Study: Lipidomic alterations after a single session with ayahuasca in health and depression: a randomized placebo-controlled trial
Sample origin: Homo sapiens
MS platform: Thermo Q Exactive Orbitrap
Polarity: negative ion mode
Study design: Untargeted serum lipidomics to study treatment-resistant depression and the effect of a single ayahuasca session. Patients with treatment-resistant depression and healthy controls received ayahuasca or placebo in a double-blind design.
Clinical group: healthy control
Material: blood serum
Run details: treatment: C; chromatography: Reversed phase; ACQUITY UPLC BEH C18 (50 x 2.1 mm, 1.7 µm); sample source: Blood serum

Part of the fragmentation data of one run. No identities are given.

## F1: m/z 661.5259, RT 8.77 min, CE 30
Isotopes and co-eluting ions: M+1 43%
255.2328(1000); 256.2364(163); 61.9883(68); 255.1978(51)

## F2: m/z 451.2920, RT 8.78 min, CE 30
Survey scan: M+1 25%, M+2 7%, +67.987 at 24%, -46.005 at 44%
405.2848(1000); 94.9807(835); 61.9883(477); 283.2630(469); 91.9189(298); 122.9758(211); 406.2864(181); 59.0136(172); 69.0646(165); 374.3578(162); 161.0026(156); 168.2012(141)

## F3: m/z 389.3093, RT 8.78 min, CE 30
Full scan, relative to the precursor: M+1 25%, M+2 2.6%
59.0138(1000)

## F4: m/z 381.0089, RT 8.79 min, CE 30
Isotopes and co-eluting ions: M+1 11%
217.0029(1000); 61.9883(232); 59.0138(170); 174.9924(116); 283.2644(96); 218.0066(76)

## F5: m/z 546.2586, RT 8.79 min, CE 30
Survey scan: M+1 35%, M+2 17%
61.9883(1000); 154.9472(224); 141.0168(186); 59.0138(181); 155.9468(81); 463.2768(76); 156.9433(75); 112.9856(56); 484.2659(47); 505.2875(41)

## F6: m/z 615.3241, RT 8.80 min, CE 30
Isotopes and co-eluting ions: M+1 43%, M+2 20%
226.9867(1000); 465.2530(478); 555.3029(260); 466.2546(181); 227.9868(163); 556.3051(120); 208.9761(106); 210.9556(61)

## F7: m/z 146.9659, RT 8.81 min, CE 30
61.9883(1000)

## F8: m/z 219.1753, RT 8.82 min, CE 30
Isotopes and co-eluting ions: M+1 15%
219.1752(1000); 59.0138(863); 174.9923(331); 217.0028(165); 175.9958(100); 60.0171(96); 61.9883(57); 178.9852(42)

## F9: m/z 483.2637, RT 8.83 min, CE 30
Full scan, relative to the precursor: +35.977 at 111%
154.9472(1000); 172.9578(132); 61.9883(131); 59.0138(111); 155.9468(87); 483.2625(79); 78.9189(46)

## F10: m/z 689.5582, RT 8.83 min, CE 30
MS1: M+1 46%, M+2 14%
283.2641(1000); 284.2676(173); 61.9883(136)

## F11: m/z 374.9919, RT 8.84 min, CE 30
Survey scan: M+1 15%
217.0028(1000); 59.0138(375); 174.9924(193); 218.0060(70); 226.9870(51); 314.8734(49)

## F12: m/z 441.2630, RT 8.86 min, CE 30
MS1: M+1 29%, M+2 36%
217.0026(1000); 91.9197(759); 91.9145(627); 59.0138(608); 61.9882(478); 162.8900(418); 146.1227(366)

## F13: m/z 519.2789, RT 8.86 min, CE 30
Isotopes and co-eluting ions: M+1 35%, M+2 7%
112.9856(1000); 68.9957(359); 159.0845(67); 459.3268(43)

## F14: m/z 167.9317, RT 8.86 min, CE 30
82.9541(1000); 61.9883(779); 149.0094(213); 76.9700(196); 125.0971(192); 84.9512(112); 94.9805(101); 150.9887(99); 153.0066(69); 166.0506(68)

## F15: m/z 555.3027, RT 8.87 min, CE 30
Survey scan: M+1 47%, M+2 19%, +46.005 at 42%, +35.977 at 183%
226.9867(1000); 465.2527(478); 466.2550(190); 208.9762(166); 227.9869(153); 210.9554(93); 555.3025(88); 61.9883(62); 59.0138(61); 244.9968(51); 447.2423(44)

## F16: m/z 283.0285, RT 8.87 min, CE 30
201.0254(1000); 59.0138(488); 281.2480(243); 202.0266(185); 202.9879(138); 157.0355(83)

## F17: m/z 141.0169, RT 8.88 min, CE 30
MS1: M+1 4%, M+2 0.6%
59.0138(1000)

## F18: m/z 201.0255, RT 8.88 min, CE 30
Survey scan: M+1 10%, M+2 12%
59.0138(1000); 201.0255(175); 157.0355(86); 174.9922(46); 199.1702(46)

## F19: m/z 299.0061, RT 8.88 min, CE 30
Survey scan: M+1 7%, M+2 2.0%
217.0028(1000); 59.0138(559); 174.9923(230); 218.0062(73); 297.1529(62)

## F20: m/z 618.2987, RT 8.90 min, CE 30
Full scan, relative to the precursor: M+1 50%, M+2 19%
61.9883(1000); 226.9869(144); 227.9869(108); 228.9839(101); 466.2549(90); 467.2529(79); 557.3038(48); 556.3049(43)

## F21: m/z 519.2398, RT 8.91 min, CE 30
112.9856(1000); 68.9957(399); 459.3266(52)

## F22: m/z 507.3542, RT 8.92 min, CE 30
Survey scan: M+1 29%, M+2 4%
59.0138(1000); 405.2862(96); 447.3330(78)

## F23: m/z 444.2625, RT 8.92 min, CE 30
59.0138(1000); 61.9883(493); 232.2787(216); 202.9874(216); 171.1081(198); 423.7373(180); 124.9910(165)

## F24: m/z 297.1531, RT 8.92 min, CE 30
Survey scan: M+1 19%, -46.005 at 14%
217.0028(1000); 59.0138(444); 174.9923(234); 297.1528(229)

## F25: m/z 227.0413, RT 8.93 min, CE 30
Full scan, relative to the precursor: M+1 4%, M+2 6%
59.0138(1000)

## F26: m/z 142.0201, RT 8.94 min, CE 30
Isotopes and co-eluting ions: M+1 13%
59.0138(1000)

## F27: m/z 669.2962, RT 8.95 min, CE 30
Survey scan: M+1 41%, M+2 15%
112.9856(1000); 68.9957(323); 61.9883(50); 59.0138(40)

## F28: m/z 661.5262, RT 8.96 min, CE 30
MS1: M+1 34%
255.2329(1000); 256.2363(156); 61.9883(107); 255.1977(54)

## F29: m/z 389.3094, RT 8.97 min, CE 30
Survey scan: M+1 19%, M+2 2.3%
59.0138(1000)

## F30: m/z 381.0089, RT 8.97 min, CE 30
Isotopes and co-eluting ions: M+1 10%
217.0028(1000); 61.9883(171); 59.0138(171); 174.9924(115); 283.2643(88); 218.0063(78)

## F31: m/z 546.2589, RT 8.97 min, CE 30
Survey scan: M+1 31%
61.9883(1000); 154.9472(208); 141.0169(174); 59.0138(172); 155.9468(85); 463.2767(84); 156.9433(78); 505.2880(52); 112.9856(45)

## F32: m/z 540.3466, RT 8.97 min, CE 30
61.9883(1000); 59.0138(638); 478.3278(89); 479.3253(86); 389.2535(66)

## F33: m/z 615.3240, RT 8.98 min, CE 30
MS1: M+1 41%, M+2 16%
226.9868(1000); 465.2527(507); 555.3029(237); 466.2547(190); 227.9869(154); 556.3041(122); 208.9763(109); 210.9552(62)

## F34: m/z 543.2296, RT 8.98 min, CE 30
154.9472(1000); 61.9883(618); 483.2633(216); 543.2307(87); 155.9468(85); 484.2654(84); 172.9579(79); 59.0138(54)

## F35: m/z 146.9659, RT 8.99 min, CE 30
61.9883(1000)

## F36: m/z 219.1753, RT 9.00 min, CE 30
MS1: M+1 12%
219.1752(1000); 59.0138(833); 174.9923(319); 217.0027(164); 175.9957(113); 60.0171(101); 61.9882(65); 178.9852(53)

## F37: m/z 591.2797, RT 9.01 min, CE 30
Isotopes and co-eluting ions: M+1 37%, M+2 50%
112.9856(1000); 68.9957(312); 226.9868(280); 61.9883(272); 465.2519(174); 555.3020(98); 59.0138(97); 185.1543(61); 466.2539(60); 556.3008(51); 185.1185(48); 227.9869(47)

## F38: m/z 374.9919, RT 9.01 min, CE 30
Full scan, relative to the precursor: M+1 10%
217.0028(1000); 59.0138(342); 174.9922(189); 218.0060(68); 226.9869(66); 314.8732(43)

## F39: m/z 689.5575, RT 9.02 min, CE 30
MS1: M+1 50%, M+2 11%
283.2641(1000); 61.9883(177); 284.2675(166)

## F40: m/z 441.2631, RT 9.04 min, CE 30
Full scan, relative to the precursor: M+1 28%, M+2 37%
91.9154(1000); 217.0037(947); 59.0138(579); 61.9882(426); 110.0661(367); 111.1072(337); 214.1102(327); 91.0882(300)

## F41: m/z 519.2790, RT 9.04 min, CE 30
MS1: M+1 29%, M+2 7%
112.9856(1000); 68.9957(362)

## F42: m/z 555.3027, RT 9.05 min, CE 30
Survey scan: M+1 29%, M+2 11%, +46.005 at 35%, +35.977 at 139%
226.9867(1000); 465.2528(479); 466.2551(198); 227.9869(152); 208.9761(146); 210.9556(100); 555.3029(89); 61.9883(62); 59.0138(52); 244.9967(52)

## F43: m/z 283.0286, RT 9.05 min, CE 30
201.0254(1000); 59.0138(550); 202.0268(207); 281.2487(197); 202.9875(131); 217.0026(69); 174.9926(56); 157.0355(48)

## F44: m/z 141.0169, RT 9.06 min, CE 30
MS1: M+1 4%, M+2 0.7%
59.0138(1000)

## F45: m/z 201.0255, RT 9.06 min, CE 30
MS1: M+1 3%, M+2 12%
59.0138(1000); 201.0255(190); 157.0353(72); 199.1700(41)

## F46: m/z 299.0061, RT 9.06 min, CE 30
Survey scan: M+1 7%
217.0028(1000); 59.0138(564); 174.9923(244); 218.0062(79); 297.1528(74)

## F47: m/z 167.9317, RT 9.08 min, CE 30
82.9542(1000); 61.9883(760); 149.0094(226); 76.9700(222); 125.0971(194); 94.9806(113); 150.9886(91); 84.9512(82); 166.0506(72); 153.0067(66)

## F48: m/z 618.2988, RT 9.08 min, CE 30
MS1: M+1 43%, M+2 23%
61.9883(1000); 226.9868(145); 228.9837(109); 227.9870(98); 466.2543(84); 467.2524(75); 557.3038(47)

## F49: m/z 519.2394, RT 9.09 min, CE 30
112.9856(1000); 68.9957(358)

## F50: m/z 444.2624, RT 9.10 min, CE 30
59.0139(1000); 61.9881(404); 62.0620(169); 217.0030(168); 160.0640(160)

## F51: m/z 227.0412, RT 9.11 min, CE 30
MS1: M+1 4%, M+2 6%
59.0138(1000); 167.0199(40)

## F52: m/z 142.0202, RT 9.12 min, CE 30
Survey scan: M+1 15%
59.0138(1000)

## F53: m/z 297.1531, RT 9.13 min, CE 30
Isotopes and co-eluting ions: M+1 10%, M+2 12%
217.0027(1000); 59.0138(421); 297.1529(249); 174.9922(223)

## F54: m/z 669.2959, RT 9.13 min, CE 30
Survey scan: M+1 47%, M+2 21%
112.9856(1000); 68.9957(315); 61.9883(70); 59.0138(46)

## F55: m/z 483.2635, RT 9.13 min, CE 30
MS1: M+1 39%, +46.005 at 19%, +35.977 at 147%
154.9473(1000); 61.9883(143); 172.9577(127); 59.0138(124); 155.9468(96); 483.2635(74); 78.9189(49)

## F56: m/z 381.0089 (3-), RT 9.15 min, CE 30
217.0028(1000); 174.9922(64); 218.0062(64); 283.2644(63)

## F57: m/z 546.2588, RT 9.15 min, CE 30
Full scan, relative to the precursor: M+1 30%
61.9883(1000); 154.9473(171); 59.0138(146); 141.0168(146); 155.9468(64); 463.2763(64); 156.9430(53); 112.9855(47); 505.2869(45)

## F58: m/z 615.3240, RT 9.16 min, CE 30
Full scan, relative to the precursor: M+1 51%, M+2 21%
226.9868(1000); 465.2528(506); 555.3029(241); 466.2546(195); 227.9868(165); 556.3051(118); 208.9759(115); 210.9554(65)

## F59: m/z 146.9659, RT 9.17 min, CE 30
61.9883(1000)

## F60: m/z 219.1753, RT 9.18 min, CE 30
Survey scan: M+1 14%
219.1752(1000); 59.0138(778); 174.9923(284); 217.0029(165); 60.0171(89); 175.9958(85); 61.9883(59); 178.9853(52)

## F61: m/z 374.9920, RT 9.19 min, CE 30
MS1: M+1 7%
217.0028(1000); 59.0138(318); 174.9924(178); 218.0063(69); 226.9866(42)

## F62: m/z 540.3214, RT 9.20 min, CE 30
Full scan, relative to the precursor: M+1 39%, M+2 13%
61.9883(1000); 59.0138(604); 478.3276(81); 479.3258(77); 389.2534(52)

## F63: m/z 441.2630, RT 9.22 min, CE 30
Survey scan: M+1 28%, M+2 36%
217.0025(1000); 59.0137(852); 91.9140(780); 61.9881(715); 91.9190(657); 287.3095(478); 84.0281(431); 133.1703(413); 255.7488(375); 51.9509(303)

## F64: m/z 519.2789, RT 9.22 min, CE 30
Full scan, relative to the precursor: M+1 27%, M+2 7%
112.9856(1000); 68.9957(368)

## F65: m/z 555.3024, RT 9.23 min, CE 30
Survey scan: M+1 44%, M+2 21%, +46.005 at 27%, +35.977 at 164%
226.9867(1000); 465.2528(477); 466.2545(205); 227.9869(161); 208.9761(155); 555.3019(102); 210.9555(91); 61.9883(58); 244.9976(51); 59.0137(49); 447.2424(48)

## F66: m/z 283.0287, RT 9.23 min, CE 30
201.0254(1000); 59.0138(525); 202.0271(208); 281.2493(193); 202.9873(138); 217.0036(79); 174.9926(53); 203.0236(45); 157.0361(41)

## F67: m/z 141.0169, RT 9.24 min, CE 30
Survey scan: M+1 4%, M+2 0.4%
59.0138(1000)

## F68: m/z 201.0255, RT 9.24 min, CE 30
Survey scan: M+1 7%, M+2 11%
59.0138(1000); 201.0253(182); 157.0354(82); 159.0148(51)

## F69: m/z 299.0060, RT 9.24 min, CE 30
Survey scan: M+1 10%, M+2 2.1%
217.0028(1000); 59.0138(604); 174.9923(232); 297.1528(81); 218.0062(78)

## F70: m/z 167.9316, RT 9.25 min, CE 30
82.9541(1000); 61.9883(736); 76.9700(219); 149.0094(211); 125.0970(161); 94.9806(127); 84.9512(97); 150.9887(93); 166.0510(62); 153.0064(56)

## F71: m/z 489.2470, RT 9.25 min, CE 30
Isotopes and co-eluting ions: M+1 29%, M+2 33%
82.9541(1000); 84.9512(79); 59.0138(42)

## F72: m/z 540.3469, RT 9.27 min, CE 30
61.9883(1000); 59.0138(563); 478.3284(84); 479.3256(72); 389.2526(40)

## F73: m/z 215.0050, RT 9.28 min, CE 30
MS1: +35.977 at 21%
59.0138(1000); 174.9923(545); 154.9472(123)

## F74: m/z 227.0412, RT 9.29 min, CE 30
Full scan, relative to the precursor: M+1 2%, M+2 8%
59.0138(1000)
